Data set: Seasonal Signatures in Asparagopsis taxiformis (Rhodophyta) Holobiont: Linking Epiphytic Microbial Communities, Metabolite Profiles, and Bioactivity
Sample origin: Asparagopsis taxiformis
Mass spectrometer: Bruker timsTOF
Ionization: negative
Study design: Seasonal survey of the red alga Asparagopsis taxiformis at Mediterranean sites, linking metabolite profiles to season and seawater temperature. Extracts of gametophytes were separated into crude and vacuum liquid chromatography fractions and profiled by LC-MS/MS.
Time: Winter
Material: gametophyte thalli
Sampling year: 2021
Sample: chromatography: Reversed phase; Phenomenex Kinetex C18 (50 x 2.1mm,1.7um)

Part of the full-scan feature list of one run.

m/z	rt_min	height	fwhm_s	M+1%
354.3015	7.84	4.4e3	6	-
347.2264	7.85	5.1e3	9	-
580.3619	7.85	4.9e3	6	-
233.1548	7.87	8.4e3	5	-
463.3433	7.89	4.0e3	7	-
377.2828	7.89	3.6e3	5	-
239.2019	7.91	1.0e4	7	-
294.9042	7.91	4.4e3	35	-
477.3587	7.93	1.1e4	7	38
419.2802	7.95	9.6e3	10	29
327.2907	7.95	5.7e3	6	-
429.2288	7.95	5.3e3	7	-
415.3219	7.95	4.6e3	6	-
255.2333	7.96	5.1e4	10	18
365.2370	8.01	1.1e4	5	-
301.2177	8.01	5.7e3	6	-
479.3740	8.01	5.6e3	6	-
227.2020	8.03	1.8e5	7	16
277.2178	8.07	6.3e3	8	-
475.3433	8.08	3.3e3	6	-
491.3231	8.11	5.7e4	6	25
551.3442	8.11	3.6e4	6	27
513.3051	8.11	1.4e4	6	25
527.2999	8.11	1.3e4	6	30
537.3290	8.11	1.1e4	6	-
535.2875	8.11	5.1e3	6	-
250.1454	8.13	5.3e3	5	-
409.2642	8.15	1.0e4	8	23
333.2439	8.15	8.0e3	14	29
461.3642	8.15	3.8e3	8	-
327.2911	8.17	5.6e3	6	-
437.2578	8.21	8.3e3	7	28
666.0594	8.21	6.0e3	6	44
349.2421	8.24	3.4e4	6	22
497.3162	8.27	3.4e3	5	-
205.1599	8.29	1.9e5	7	16
471.3485	8.31	6.4e3	9	36
253.2177	8.35	1.7e5	7	17
291.1972	8.37	8.2e3	5	-
433.3322	8.39	5.0e3	8	27
281.2488	8.43	1.1e4	16	19
229.1600	8.45	4.0e4	7	17
303.2326	8.45	3.5e3	10	-
241.2174	8.51	1.5e5	7	17
301.2175	8.51	2.8e4	17	22
393.2680	8.51	6.2e3	4	23
383.2592	8.53	2.9e3	9	-
353.3064	8.55	2.3e4	6	25
513.3586	8.55	3.1e3	9	-
279.2331	8.57	1.0e5	6	21
429.2474	8.59	4.3e3	62	-
437.2942	8.63	4.6e3	5	-
779.4616	8.63	3.9e3	7	59
447.3484	8.67	6.1e3	7	31
361.2751	8.69	1.2e4	14	25
484.3062	8.69	7.1e3	6	-
471.3341	8.71	3.3e3	6	-
305.1978	8.77	4.7e4	33	23
352.3225	8.77	2.1e4	7	20
412.3436	8.77	1.1e4	7	-
669.4589	8.77	1.0e4	7	38
655.4460	8.77	4.4e3	5	-
398.3278	8.77	3.6e3	5	-
351.2909	8.79	1.2e4	7	27
267.2334	8.81	3.2e4	10	20
534.3029	8.81	6.4e3	5	-
350.3068	8.85	5.4e3	10	30
428.3381	8.85	3.3e3	9	-
713.4483	8.88	4.2e3	5	-
447.3485	8.90	1.3e4	6	29
271.2284	8.90	4.6e3	63	-
467.2319	8.92	3.9e3	68	36
785.4513	8.94	8.6e3	6	-
855.4933	8.94	6.5e3	18	65
284.2602	8.94	5.4e3	36	-
255.2331	8.99	2.0e6	6	17
585.5284	8.99	1.9e4	8	49
377.3051	8.99	6.7e3	6	-
295.2259	8.99	6.3e3	6	-
323.2207	8.99	6.3e3	8	-
549.3828	8.99	3.4e3	9	-
337.2360	8.99	3.3e3	6	-
561.4378	8.99	3.3e3	6	-
690.2840	9.01	1.3e4	37	31
658.2781	9.01	5.2e3	18	37
667.4100	9.01	4.9e3	8	-
485.3486	9.01	4.5e3	6	-
331.2893	9.01	3.7e3	57	-
461.3639	9.04	4.0e4	8	28
807.4938	9.04	1.7e4	7	45
397.2751	9.04	6.1e3	38	-
355.3226	9.07	5.7e4	7	23
672.2932	9.07	3.1e3	22	-
303.2337	9.12	6.1e4	10	23
651.4484	9.12	2.8e4	7	39
637.4322	9.12	1.2e4	12	48
627.4042	9.12	3.3e3	10	-
407.2658	9.16	8.7e4	71	-
443.2425	9.16	4.2e4	61	33
281.2492	9.18	7.7e5	9	20
